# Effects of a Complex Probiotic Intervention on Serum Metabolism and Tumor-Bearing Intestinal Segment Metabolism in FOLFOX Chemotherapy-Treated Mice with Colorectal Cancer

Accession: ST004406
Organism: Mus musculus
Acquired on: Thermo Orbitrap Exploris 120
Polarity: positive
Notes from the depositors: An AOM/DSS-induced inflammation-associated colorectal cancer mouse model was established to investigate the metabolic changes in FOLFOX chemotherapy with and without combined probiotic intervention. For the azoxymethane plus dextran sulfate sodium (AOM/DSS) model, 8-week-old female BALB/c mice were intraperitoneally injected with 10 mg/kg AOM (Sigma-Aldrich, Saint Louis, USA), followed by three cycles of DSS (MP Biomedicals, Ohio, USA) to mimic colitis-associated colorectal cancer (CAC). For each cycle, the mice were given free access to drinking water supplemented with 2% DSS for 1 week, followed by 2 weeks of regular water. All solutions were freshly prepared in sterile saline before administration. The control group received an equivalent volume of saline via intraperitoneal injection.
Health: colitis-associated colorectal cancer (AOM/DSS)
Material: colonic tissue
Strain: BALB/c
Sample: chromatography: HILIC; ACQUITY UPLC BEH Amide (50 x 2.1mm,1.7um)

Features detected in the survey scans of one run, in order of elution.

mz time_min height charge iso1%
886.631 0.44 1.4e6 1 58
314.207 0.44 1.1e6 - -
882.600 0.44 6.2e5 1 48
884.614 0.44 4.9e5 1 45
89.071 0.44 4.7e5 - -
890.662 0.44 4.4e5 - -
579.317 0.44 3.6e5 - -
840.586 0.44 3.3e5 - -
802.571 0.44 2.6e5 - -
880.582 0.44 2.6e5 - -
849.657 0.44 2.5e5 - -
842.602 0.44 2.5e5 - -
844.619 0.44 2.2e5 - -
892.673 0.44 2.1e5 - -
353.232 0.44 1.7e5 - -
816.589 0.45 2.3e6 - -
279.137 0.45 2.0e6 - -
261.126 0.45 1.9e6 - -
437.302 0.45 1.8e6 1 19
856.583 0.45 1.7e6 1 46
854.568 0.45 1.7e6 1 61
90.067 0.45 1.5e6 - -
246.242 0.45 1.5e6 - -
149.074 0.45 1.4e6 - -
861.618 0.45 1.1e6 - -
301.119 0.45 9.7e5 - -
286.310 0.45 9.4e5 - -
865.650 0.45 9.3e5 - -
283.128 0.45 8.8e5 - -
334.143 0.45 8.0e5 - -
700.571 0.45 7.8e5 1 45
218.092 0.45 6.2e5 - -
872.555 0.45 5.8e5 1 54
482.360 0.45 5.7e5 - -
439.317 0.45 5.2e5 - -
814.571 0.45 5.0e5 1 60
395.108 0.45 4.2e5 - -
81.045 0.45 2.5e5 - -
90.957 0.45 2.1e5 - -
170.071 0.45 1.8e5 - -
805.594 0.45 1.8e5 - -
422.290 0.45 1.5e5 - -
173.078 0.46 2.2e6 - -
124.052 0.46 1.6e6 - -
90.178 0.46 1.4e6 - -
168.123 0.46 1.2e6 - -
823.642 0.46 1.2e6 - -
89.060 0.46 9.6e5 - -
189.052 0.46 7.0e5 - -
788.556 0.46 6.5e5 - -
260.160 0.46 5.2e5 - -
80.049 0.46 4.6e5 - -
133.086 0.46 4.2e5 - -
581.239 0.46 3.1e5 - -
870.540 0.46 2.4e5 - -
313.237 0.46 2.2e5 - -
147.055 0.46 1.6e5 - -
125.107 0.46 1.3e5 - -
256.175 0.47 1.5e6 - -
411.286 0.47 1.5e6 1 30
279.097 0.47 1.3e6 - -
284.206 0.47 1.3e6 - -
89.619 0.47 1.1e6 - -
328.320 0.47 1.1e6 1 20
277.104 0.47 1.0e6 - -
85.175 0.47 9.5e5 - -
102.055 0.47 4.3e5 - -
92.845 0.47 4.2e5 - -
318.148 0.47 3.8e5 - -
104.992 0.47 3.3e5 - -
310.310 0.47 3.0e5 - -
344.217 0.47 2.9e5 - -
1083.863 0.47 2.7e5 - -
822.090 0.47 2.3e5 - -
93.069 0.47 1.4e5 - -
181.028 0.48 7.3e5 - -
130.086 0.48 5.6e5 - -
218.211 0.48 5.2e5 - -
328.232 0.48 3.9e5 - -
810.727 0.48 3.1e5 - -
349.208 0.48 2.8e5 - -
821.083 0.48 2.6e5 - -
868.657 0.48 2.2e5 - -
851.562 0.48 1.8e5 - -
155.118 0.48 1.5e5 - -
290.268 0.49 2.0e6 1 11
300.201 0.49 1.7e6 1 14
283.175 0.49 1.5e6 - -
235.107 0.49 1.0e6 - -
246.152 0.49 4.2e5 - -
304.150 0.49 3.4e5 - -
290.170 0.49 2.9e5 - -
818.566 0.49 2.7e5 - -
806.469 0.49 2.6e5 - -
482.405 0.49 2.6e5 - -
274.176 0.50 1.1e6 - -
205.118 0.50 1.1e6 - -
235.128 0.50 7.4e5 - -
317.210 0.50 5.9e5 - -
352.248 0.50 5.9e5 - -
298.274 0.50 5.5e5 - -
380.279 0.50 5.0e5 - -
372.258 0.50 3.7e5 - -
280.263 0.50 2.9e5 - -
129.066 0.50 2.8e5 - -
155.081 0.50 2.4e5 - -
584.472 0.50 2.3e5 - -
320.269 0.50 2.2e5 - -
163.123 0.50 1.9e5 - -
102.091 0.50 1.8e5 - -
364.186 0.50 1.7e5 - -
113.071 0.50 1.6e5 - -
628.499 0.50 1.5e5 - -
792.551 0.52 1.0e6 - -
84.286 0.52 6.6e5 - -
327.201 0.52 6.1e5 - -
110.071 0.52 4.2e5 - -
335.221 0.52 4.2e5 - -
365.157 0.52 2.3e5 - -
109.059 0.52 1.4e5 - -
496.420 0.53 2.6e5 - -
337.085 0.53 2.4e5 - -
142.035 0.53 1.7e5 - -
201.123 0.54 9.7e5 - -
409.183 0.54 2.8e5 - -
783.066 0.54 2.3e5 - -
371.228 0.54 2.0e5 - -
165.051 0.55 1.2e6 - -
278.232 0.55 8.4e5 - -
398.290 0.55 8.0e5 - -
140.002 0.55 5.7e5 - -
426.321 0.55 3.8e5 - -
330.202 0.55 3.8e5 - -
231.133 0.55 3.7e5 - -
795.065 0.55 2.9e5 - -
796.076 0.55 2.9e5 - -
158.012 0.55 1.9e5 - -
292.132 0.55 1.8e5 - -
84.397 0.56 1.7e6 - -
84.621 0.56 1.6e6 - -
878.569 0.56 1.2e6 - -
175.144 0.56 6.7e5 - -
760.492 0.56 5.4e5 - -
453.210 0.56 3.2e5 - -
70.029 0.56 2.9e5 - -
246.144 0.56 2.8e5 - -
782.061 0.56 2.5e5 - -
200.996 0.56 1.9e5 - -
199.999 0.56 1.8e5 - -
476.306 0.57 2.1e6 - -
788.557 0.57 2.0e6 1 50
884.614 0.57 2.0e6 1 52
882.599 0.57 1.9e6 - -
814.571 0.57 1.8e6 - -
848.655 0.57 1.6e6 1 51
88.066 0.57 1.5e6 - -
890.660 0.57 1.3e6 - -
850.670 0.57 1.2e6 - -
87.842 0.57 1.2e6 - -
844.620 0.57 1.1e6 - -
846.638 0.57 1.0e6 - -
90.957 0.57 9.1e5 - -
880.582 0.57 8.7e5 - -
88.177 0.57 7.4e5 - -
800.555 0.57 7.2e5 - -
841.590 0.57 6.8e5 - -
214.253 0.57 6.3e5 - -
804.590 0.57 5.3e5 - -
87.055 0.57 1.8e5 - -
824.610 0.58 2.0e6 1 48
846.539 0.58 1.7e6 1 53
822.596 0.58 1.6e6 1 35
90.290 0.58 1.4e6 - -
88.401 0.58 1.4e6 - -
85.287 0.58 1.3e6 - -
92.510 0.58 1.2e6 - -
872.554 0.58 1.1e6 1 58
92.958 0.58 1.0e6 - -
762.542 0.58 9.5e5 1 56
83.394 0.58 9.3e5 - -
221.113 0.58 9.2e5 - -
520.331 0.58 9.1e5 - -
83.170 0.58 8.8e5 - -
92.621 0.58 6.6e5 - -
93.182 0.58 5.8e5 - -
92.286 0.58 5.2e5 - -
93.069 0.58 4.7e5 - -
250.093 0.58 3.1e5 - -
89.731 0.59 2.4e6 - -
828.550 0.59 2.2e6 1 48
738.542 0.59 1.9e6 1 35
85.399 0.59 1.6e6 - -
844.524 0.59 1.3e6 1 73
85.511 0.59 7.4e5 - -
736.526 0.59 4.6e5 - -
808.075 0.59 4.4e5 - -
83.506 0.59 4.4e5 - -
842.658 0.59 4.3e5 - -
88.510 0.59 4.3e5 - -
762.482 0.59 4.3e5 - -
88.514 0.59 3.9e5 - -
83.282 0.59 3.8e5 - -
83.618 0.59 3.5e5 - -
80.503 0.60 1.1e6 - -
800.611 0.60 1.0e6 1 58
86.729 0.60 1.0e6 - -
80.615 0.60 5.1e5 - -
90.402 0.60 4.9e5 - -
154.086 0.60 4.8e5 - -
85.623 0.60 4.8e5 - -
802.535 0.60 4.8e5 - -
195.644 0.60 4.5e5 - -
89.395 0.60 3.8e5 - -
173.092 0.60 3.7e5 - -
818.506 0.60 3.3e5 - -
753.522 0.60 2.8e5 - -
87.512 0.62 2.3e6 - -
778.535 0.62 1.9e6 1 62
824.553 0.62 1.7e6 1 46
81.395 0.62 1.5e6 - -
722.510 0.62 1.2e6 1 58
184.073 0.62 1.0e6 - -
87.624 0.62 8.2e5 - -
710.511 0.62 5.3e5 - -
714.542 0.62 5.3e5 1 56
564.358 0.62 5.2e5 - -
696.494 0.62 4.2e5 - -
87.736 0.62 3.6e5 - -
85.171 0.62 2.6e5 - -
728.557 0.63 1.7e6 1 50
82.957 0.63 1.7e6 - -
312.362 0.63 9.1e5 - -
82.733 0.63 8.6e5 - -
83.068 0.63 7.3e5 - -
370.258 0.63 6.3e5 - -
85.395 0.63 5.5e5 - -
788.518 0.63 5.2e5 1 76
82.844 0.63 4.1e5 - -
83.838 0.63 3.9e5 - -
190.148 0.63 3.4e5 - -
712.525 0.63 2.8e5 - -
190.399 0.63 2.2e5 - -
84.062 0.64 1.6e6 - -
84.733 0.64 1.4e6 - -
700.525 0.64 1.2e6 1 45
79.842 0.64 7.4e5 - -
82.953 0.64 7.3e5 - -
762.502 0.64 5.7e5 - -
794.508 0.64 5.3e5 1 77
608.383 0.64 4.7e5 - -
414.336 0.64 4.4e5 - -
698.511 0.64 3.5e5 - -
84.947 0.64 3.3e5 - -
189.644 0.64 3.3e5 - -
772.072 0.64 2.3e5 - -
79.618 0.64 2.0e5 - -
728.521 0.65 2.2e6 1 46
770.509 0.65 1.8e6 1 44
704.557 0.65 1.7e6 1 48
370.368 0.65 7.3e5 - -
82.729 0.65 4.4e5 - -
302.305 0.65 4.0e5 - -
783.068 0.65 3.2e5 - -
688.525 0.65 2.9e5 - -
82.281 0.65 2.9e5 - -
392.352 0.65 1.9e5 - -
366.336 0.66 1.9e6 1 28
738.506 0.66 1.1e6 1 51
78.505 0.66 1.1e6 - -
256.299 0.66 6.2e5 - -
81.842 0.66 2.4e5 - -
80.173 0.66 1.9e5 - -
340.320 0.67 1.9e6 1 21
690.542 0.67 1.9e6 1 40
81.731 0.67 1.1e6 - -
184.206 0.67 9.7e5 - -
81.171 0.67 9.5e5 - -
749.582 0.67 5.9e5 - -
80.062 0.67 4.1e5 - -
318.279 0.67 4.0e5 - -
758.060 0.67 3.6e5 - -
761.659 0.67 3.3e5 - -
364.320 0.67 3.3e5 - -
652.411 0.67 2.9e5 - -
309.109 0.67 2.2e5 - -
79.949 0.67 1.7e5 - -
76.951 0.67 1.5e5 - -
372.243 0.68 1.8e6 - -
674.510 0.68 7.0e5 1 46
228.268 0.68 7.0e5 - -
78.616 0.68 6.6e5 - -
702.505 0.68 5.2e5 1 50
314.305 0.68 4.8e5 - -
78.281 0.68 4.2e5 - -
79.838 0.68 3.9e5 - -
328.320 0.68 2.8e5 - -
208.154 0.68 2.5e5 - -
184.056 0.68 2.5e5 - -
150.058 0.68 2.2e5 - -
338.304 0.68 2.0e5 - -
714.506 0.69 8.7e5 1 40
540.446 0.69 3.2e5 - -
696.437 0.69 2.9e5 - -
727.507 0.69 1.8e5 - -
79.614 0.69 1.7e5 - -
78.728 0.69 1.6e5 - -
628.500 0.69 1.5e5 - -
78.505 0.70 1.7e6 - -
150.055 0.70 5.1e5 - -
676.526 0.70 3.9e5 1 44
314.341 0.70 2.2e5 - -
339.289 0.70 2.1e5 - -
745.498 0.70 2.1e5 - -
323.105 0.70 2.1e5 - -
381.263 0.70 2.0e5 - -
281.295 0.70 1.8e5 - -
151.061 0.70 1.6e5 - -
269.160 0.70 1.5e5 - -
75.055 0.70 1.3e5 - -
690.505 0.71 1.1e6 1 42
353.232 0.71 8.2e5 1 27
168.065 0.71 6.3e5 - -
300.191 0.71 6.0e5 - -
302.171 0.71 2.2e5 - -
676.490 0.71 2.1e5 - -
122.071 0.71 1.8e5 - -
745.053 0.71 1.4e5 - -
75.390 0.71 1.4e5 - -
108.055 0.73 1.5e6 1 7
113.071 0.73 1.3e6 - -
99.055 0.73 6.6e5 - -
826.596 0.73 5.9e5 1 54
664.526 0.73 4.7e5 1 33
800.580 0.73 3.7e5 1 73
171.055 0.73 2.8e5 - -
509.288 0.73 2.4e5 - -
750.595 0.73 2.1e5 - -
664.490 0.73 2.0e5 - -
163.042 0.73 1.9e5 - -
152.070 0.73 1.4e5 - -
270.315 0.74 8.3e5 - -
358.227 0.74 7.5e5 1 32
744.497 0.74 4.8e5 - -
529.529 0.74 4.3e5 - -
242.113 0.74 4.0e5 - -
320.145 0.74 3.7e5 - -
99.092 0.74 3.5e5 - -
81.045 0.74 3.5e5 - -
688.490 0.74 3.5e5 1 54
511.302 0.74 2.8e5 - -
120.065 0.74 2.5e5 - -
275.277 0.74 2.5e5 - -
246.069 0.74 1.7e5 - -
162.055 0.74 1.5e5 - -
854.624 0.74 1.4e5 - -
391.284 0.74 1.4e5 - -
207.097 0.75 1.7e6 1 7
169.076 0.75 1.1e6 1 12
177.087 0.75 1.1e6 - -
217.118 0.75 1.1e6 - -
110.071 0.75 5.6e5 - -
140.082 0.75 3.2e5 - -
187.107 0.75 2.9e5 - -
71.085 0.75 2.3e5 - -
198.185 0.75 1.9e5 - -
189.087 0.75 1.9e5 - -
842.587 0.75 1.8e5 - -
244.190 0.76 1.7e6 - -
251.077 0.76 1.7e6 - -
337.237 0.76 6.7e5 1 29
212.118 0.76 4.4e5 - -
167.092 0.76 4.3e5 - -
802.593 0.76 3.5e5 1 45
159.076 0.76 3.1e5 - -
97.040 0.76 2.9e5 - -
167.081 0.76 2.8e5 - -
85.101 0.76 2.5e5 - -
365.203 0.76 2.4e5 - -
372.274 0.76 2.2e5 - -
200.128 0.76 2.1e5 - -
266.172 0.76 2.1e5 - -
650.476 0.76 2.1e5 - -
130.086 0.76 1.7e5 - -
319.226 0.76 1.7e5 - -
132.987 0.76 1.4e5 - -
400.306 0.77 8.8e5 1 28
398.290 0.77 5.1e5 1 24
513.318 0.77 3.0e5 1 33
306.118 0.77 2.6e5 - -
289.033 0.77 2.6e5 - -
660.512 0.77 2.4e5 1 46
296.135 0.77 1.9e5 - -
218.092 0.77 1.9e5 - -
246.133 0.77 1.6e5 - -
495.307 0.77 1.5e5 - -
195.122 0.77 1.3e5 - -
274.274 0.78 1.3e6 - -
149.071 0.78 4.0e5 - -
281.095 0.78 3.4e5 - -
346.331 0.78 3.2e5 - -
